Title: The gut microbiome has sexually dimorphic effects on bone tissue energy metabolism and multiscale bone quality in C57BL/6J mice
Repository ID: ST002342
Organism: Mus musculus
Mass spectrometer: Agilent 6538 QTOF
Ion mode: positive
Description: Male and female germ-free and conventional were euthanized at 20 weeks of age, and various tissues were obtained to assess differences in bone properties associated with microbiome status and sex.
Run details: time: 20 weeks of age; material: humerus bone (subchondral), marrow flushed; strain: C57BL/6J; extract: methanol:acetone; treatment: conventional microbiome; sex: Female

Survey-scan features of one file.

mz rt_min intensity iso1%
879.586 6.29 6.4e3 -
118.082 6.29 6.0e3 -
813.534 6.29 5.2e3 -
836.530 6.31 8.8e3 58
130.048 6.31 8.8e3 -
931.553 6.31 5.1e3 -
150.123 6.34 6.1e3 -
933.545 6.34 4.8e3 -
123.135 6.34 4.6e3 -
851.555 6.36 8.6e3 74
152.115 6.36 8.4e3 -
132.075 6.36 8.4e3 -
440.301 6.36 5.2e3 -
191.038 6.36 4.7e3 -
124.210 6.36 3.7e3 -
135.923 6.38 7.6e3 -
910.540 6.38 6.8e3 -
212.140 6.38 4.9e3 -
825.541 6.41 7.1e3 -
148.110 6.41 3.9e3 -
108.077 6.43 7.7e3 -
885.531 6.43 4.9e3 -
443.261 6.45 6.5e3 -
792.553 6.45 6.1e3 -
583.318 6.45 4.1e3 -
422.310 6.45 3.6e3 -
118.907 6.47 3.5e3 -
568.289 6.50 9.5e3 -
102.951 6.52 6.2e3 -
399.847 6.56 8.9e3 -
893.609 6.56 8.8e3 -
418.324 6.56 6.4e3 -
903.565 6.56 6.4e3 -
905.574 6.56 6.3e3 -
807.623 6.59 8.0e3 -
966.534 6.59 6.6e3 -
124.998 6.70 9.3e3 -
810.522 6.70 7.9e3 -
242.126 6.72 9.2e3 -
795.463 6.72 9.2e3 -
747.594 6.75 9.8e3 -
221.030 6.77 7.9e3 -
137.106 6.79 7.6e3 -
761.580 6.79 5.5e3 -
602.336 6.81 7.5e3 -
276.094 6.81 6.6e3 -
627.526 6.81 5.6e3 -
137.962 6.84 6.9e3 -
790.547 6.84 5.7e3 -
120.907 6.86 4.7e3 -
909.534 6.88 4.8e3 -
203.145 6.90 6.5e3 -
612.312 6.93 7.0e3 -
311.628 6.93 6.3e3 -
139.104 6.93 4.5e3 -
362.109 6.95 9.1e3 -
166.128 6.97 4.0e3 -
1041.674 7.00 7.9e3 -
140.540 7.00 7.7e3 -
596.257 7.02 9.8e3 -
111.940 7.02 8.3e3 -
576.275 7.02 8.3e3 -
316.021 7.02 8.1e3 -
586.228 7.02 7.6e3 -
148.529 7.02 6.7e3 -
152.115 7.02 6.4e3 -
603.292 7.02 6.3e3 -
280.073 7.02 5.9e3 -
237.987 7.02 5.0e3 -
478.320 7.04 8.7e3 -
516.301 7.04 7.3e3 -
580.281 7.04 6.2e3 -
482.314 7.06 7.1e3 -
150.123 7.06 5.7e3 -
135.923 7.09 7.2e3 -
530.351 7.11 6.5e3 -
132.075 7.11 5.5e3 -
792.543 7.11 3.4e3 -
162.123 7.11 3.1e3 -
786.592 7.11 2.7e3 -
124.175 7.11 2.7e3 -
111.943 7.13 7.2e3 -
102.951 7.13 6.6e3 -
425.224 7.13 5.9e3 -
623.864 7.13 5.8e3 -
110.005 7.13 4.8e3 -
116.069 7.13 3.7e3 -
506.353 7.15 5.8e3 -
152.901 7.15 4.8e3 -
705.582 7.15 2.8e3 -
146.064 7.18 7.2e3 -
236.076 7.18 6.5e3 -
120.907 7.18 4.8e3 -
110.941 7.18 3.2e3 -
154.129 7.20 6.9e3 -
198.121 7.20 6.3e3 -
371.259 7.20 5.1e3 -
425.303 7.20 2.7e3 -
128.960 7.22 4.4e3 -
176.113 7.22 3.0e3 -
116.970 7.22 2.5e3 -
117.957 7.22 2.4e3 -
120.964 7.25 4.6e3 -
414.747 7.27 1.9e3 -
124.214 7.27 1.9e3 -
118.907 7.29 7.0e3 -
115.960 7.29 5.9e3 -
439.900 7.31 7.9e3 47
427.321 7.31 4.2e3 -
217.103 7.31 4.2e3 -
120.078 7.31 3.7e3 -
371.762 7.31 2.6e3 -
837.676 7.31 2.5e3 -
102.940 7.31 2.5e3 -
788.661 7.31 2.3e3 -
147.087 7.34 6.0e3 -
176.118 7.34 2.5e3 -
116.947 7.34 2.1e3 -
226.152 7.36 2.8e3 -
220.875 7.36 2.7e3 -
413.311 7.36 2.2e3 -
305.154 7.36 2.2e3 -
111.943 7.38 6.6e3 -
167.152 7.40 3.1e3 -
133.964 7.40 2.9e3 -
102.053 7.40 2.6e3 -
463.252 7.43 2.6e3 -
295.188 7.43 2.4e3 -
413.304 7.43 2.2e3 -
121.086 7.45 2.8e3 -
427.824 7.45 2.7e3 -
110.974 7.47 2.3e3 -
113.935 7.49 4.6e3 -
124.175 7.49 1.9e3 -
454.572 7.52 6.8e3 80
120.968 7.52 3.9e3 -
667.891 7.52 3.3e3 -
221.874 7.52 2.6e3 -
117.957 7.52 2.2e3 -
426.818 7.54 2.5e3 -
125.984 7.56 4.4e3 -
217.103 7.56 3.9e3 -
925.500 7.56 2.1e3 -
220.854 7.59 2.9e3 -
114.955 7.61 6.6e3 -
115.960 7.61 6.0e3 -
115.975 7.61 5.7e3 -
212.140 7.61 3.5e3 -
104.954 7.61 2.3e3 -
120.964 7.63 5.1e3 -
114.914 7.65 7.3e3 -
113.939 7.65 3.7e3 -
305.154 7.68 1.7e3 -
469.252 7.70 9.4e3 74
692.378 7.70 9.0e3 77
191.072 7.70 3.2e3 -
285.089 7.70 1.9e3 -
204.884 7.72 6.2e3 -
212.100 7.72 4.3e3 -
193.928 7.72 2.5e3 -
110.115 7.72 2.1e3 -
242.126 7.74 2.4e3 -
101.990 7.74 2.3e3 -
226.152 7.74 2.2e3 -
245.013 7.74 2.1e3 -
837.666 7.74 2.0e3 -
153.060 7.77 4.0e3 -
256.902 7.77 2.0e3 -
147.108 7.79 6.4e3 -
102.053 7.79 2.6e3 -
217.097 7.81 5.1e3 -
120.968 7.81 4.5e3 -
178.884 7.81 3.4e3 -
153.064 7.84 4.2e3 -
139.117 7.84 3.5e3 -
185.058 7.84 3.2e3 -
123.054 7.84 1.8e3 -
126.101 7.86 4.8e3 -
141.957 7.86 4.4e3 -
318.871 7.86 2.6e3 -
170.087 7.88 8.4e3 -
144.923 7.88 2.4e3 -
122.141 7.88 1.4e3 -
714.394 7.90 8.2e3 69
143.991 7.90 5.1e3 -
223.030 7.90 2.6e3 -
221.874 7.90 1.7e3 -
238.997 7.93 7.9e3 -
120.933 7.93 5.9e3 -
168.111 7.93 5.9e3 -
102.923 7.93 3.0e3 -
184.883 7.95 2.1e3 -
140.915 7.97 4.7e3 -
153.060 7.97 3.4e3 -
130.155 7.97 2.5e3 -
109.987 7.97 2.4e3 -
215.119 7.97 1.8e3 -
245.013 7.99 2.4e3 -
102.937 8.02 2.2e3 -
453.157 8.02 2.2e3 -
197.891 8.02 2.0e3 -
141.933 8.04 1.9e3 -
124.175 8.04 1.9e3 -
123.154 8.04 1.8e3 -
110.974 8.06 2.6e3 -
124.191 8.06 1.5e3 -
736.406 8.09 5.3e3 86
120.964 8.09 5.0e3 -
285.089 8.09 1.8e3 -
123.054 8.09 1.7e3 -
113.939 8.11 3.3e3 -
230.884 8.13 8.1e3 -
130.998 8.13 2.6e3 -
111.943 8.15 5.2e3 -
166.128 8.15 3.1e3 -
149.935 8.15 2.2e3 -
221.874 8.18 1.7e3 -
453.164 8.20 1.7e3 -
282.902 8.22 1.9e3 -
511.956 8.24 4.0e3 -
220.860 8.24 2.5e3 -
197.891 8.24 2.3e3 -
185.058 8.24 1.8e3 -
288.918 8.24 1.7e3 -
292.869 8.24 1.7e3 -
232.886 8.24 1.7e3 -
220.880 8.27 4.5e3 -
427.321 8.27 2.1e3 -
115.960 8.29 5.8e3 -
141.957 8.29 4.5e3 -
177.955 8.31 1.8e3 -
131.959 8.33 1.8e3 -
118.964 8.36 1.9e3 -
164.925 8.38 2.5e3 -
102.923 8.38 2.0e3 -
120.968 8.40 4.9e3 -
124.191 8.40 1.5e3 -
134.891 8.43 5.4e3 -
526.298 8.43 4.7e3 -
126.097 8.43 3.0e3 -
426.315 8.43 2.2e3 -
115.956 8.45 4.9e3 -
116.970 8.45 2.1e3 -
371.259 8.45 1.8e3 -
126.961 8.47 6.9e3 -
201.883 8.47 2.2e3 -
124.163 8.47 2.2e3 -
217.103 8.49 4.6e3 -
144.923 8.49 2.5e3 -
226.152 8.49 2.3e3 -
143.995 8.54 6.2e3 -
295.147 8.54 1.8e3 -
109.095 8.54 1.3e3 -
112.046 8.56 1.9e3 -
126.997 8.56 1.2e3 -
126.965 8.58 6.5e3 -
113.939 8.58 3.2e3 -
802.443 8.58 2.2e3 -
232.886 8.58 1.9e3 -
111.940 8.61 5.4e3 -
540.975 8.61 4.8e3 74
110.974 8.61 2.3e3 -
288.918 8.61 2.2e3 -
115.960 8.63 4.7e3 -
292.869 8.63 1.8e3 -
141.953 8.65 4.9e3 -
215.119 8.65 1.8e3 -
135.923 8.68 2.2e3 -
220.860 8.68 1.8e3 -
124.202 8.68 1.4e3 -
120.964 8.70 5.9e3 -
139.117 8.70 2.8e3 -
139.100 8.72 3.1e3 -
126.097 8.72 1.9e3 -
427.321 8.72 1.7e3 -
113.939 8.74 3.3e3 -
318.871 8.74 2.6e3 -
124.160 8.74 2.2e3 -
177.955 8.74 2.1e3 -
116.947 8.74 2.0e3 -
305.154 8.74 1.8e3 -
282.902 8.74 1.7e3 -
555.650 8.77 4.6e3 -
112.954 8.79 6.6e3 -
236.851 8.79 3.1e3 -
130.155 8.79 2.1e3 -
123.054 8.79 1.9e3 -
234.902 8.79 1.7e3 -
110.941 8.81 4.0e3 -
193.928 8.81 3.6e3 -
159.965 8.81 1.8e3 -
386.757 8.81 1.7e3 -
102.940 8.83 2.7e3 -
221.874 8.83 1.6e3 -
136.057 8.86 5.2e3 -
162.916 8.86 5.2e3 -
212.100 8.86 3.1e3 -
813.673 8.86 1.6e3 -
110.974 8.88 2.4e3 -
124.237 8.88 1.2e3 -
111.943 8.90 5.6e3 -
141.953 8.90 4.7e3 -
128.956 8.90 2.0e3 -
175.915 8.93 4.3e3 -
217.097 8.93 3.8e3 -
139.121 8.93 2.0e3 -
1221.973 8.93 1.6e3 -
193.972 8.95 1.9e3 -
295.147 8.99 2.0e3 -
161.977 8.99 1.9e3 -
116.947 8.99 1.4e3 -
193.923 9.02 3.4e3 -
285.276 9.02 1.6e3 -
121.086 9.02 1.2e3 -
158.946 9.04 1.9e3 -
124.222 9.04 1.4e3 -
124.163 9.06 2.0e3 -
586.649 9.08 7.3e3 89
124.175 9.08 1.5e3 -
139.117 9.11 1.9e3 -
136.976 9.11 1.7e3 -
166.133 9.11 1.7e3 -
116.951 9.11 1.7e3 -
282.897 9.11 1.7e3 -
102.937 9.13 1.4e3 -
139.104 9.15 2.4e3 -
177.955 9.15 1.6e3 -
246.857 9.15 1.6e3 -
116.970 9.17 1.6e3 -
204.889 9.20 3.0e3 -
116.069 9.20 2.1e3 -
140.919 9.20 2.0e3 -
213.886 9.22 1.7e3 -
122.141 9.22 1.1e3 -
184.070 9.24 8.5e3 -
111.510 9.24 6.5e3 -
221.015 9.24 5.9e3 -
135.919 9.24 5.1e3 -
120.968 9.24 4.5e3 -
342.058 9.24 3.2e3 -
296.062 9.24 2.5e3 -
124.160 9.24 2.0e3 -
601.662 9.27 5.7e3 64
599.676 9.27 3.5e3 -
112.987 9.27 3.3e3 -
215.119 9.27 2.9e3 -
102.088 9.29 2.9e3 -
123.054 9.29 1.9e3 -
102.940 9.31 1.8e3 -
102.923 9.31 1.4e3 -
126.965 9.36 5.0e3 -
113.935 9.36 3.1e3 -
324.886 9.36 1.3e3 -
121.086 9.38 1.6e3 -
616.001 9.42 4.2e3 96
234.902 9.42 1.6e3 -
123.135 9.45 2.9e3 -
220.860 9.45 1.6e3 -
111.940 9.47 4.9e3 -
161.977 9.47 2.1e3 -
102.923 9.47 1.4e3 -
170.087 9.47 1.4e3 -
144.923 9.49 2.0e3 -
107.947 9.52 5.6e3 -
215.119 9.52 2.1e3 -
130.155 9.52 2.1e3 -
177.955 9.52 1.7e3 -
111.965 9.52 1.6e3 -
133.964 9.52 1.6e3 -
193.972 9.52 1.4e3 -
213.886 9.54 1.6e3 -
120.907 9.54 1.5e3 -
113.935 9.56 2.5e3 -
108.957 9.58 5.4e3 -
141.957 9.58 4.2e3 -
116.947 9.58 1.8e3 -
226.152 9.58 1.5e3 -
126.997 9.58 1.4e3 -
114.088 9.58 1.3e3 -
139.104 9.61 3.0e3 -
102.940 9.61 2.1e3 -
125.960 9.61 1.8e3 -
106.001 9.61 1.4e3 -
158.959 9.61 1.3e3 -
174.874 9.63 5.3e3 -
292.869 9.63 1.3e3 -
226.948 9.65 1.7e3 -
335.860 9.65 1.6e3 -
194.879 9.67 1.1e3 -
197.886 9.70 2.1e3 -
177.950 9.70 1.5e3 -
285.271 9.72 1.7e3 -
120.907 9.72 1.4e3 -
193.923 9.74 2.6e3 -
237.869 9.74 1.5e3 -
164.925 9.77 2.1e3 -
110.956 9.79 1.5e3 -
248.893 9.81 2.8e3 -
105.940 9.81 1.7e3 -
112.987 9.81 1.2e3 -
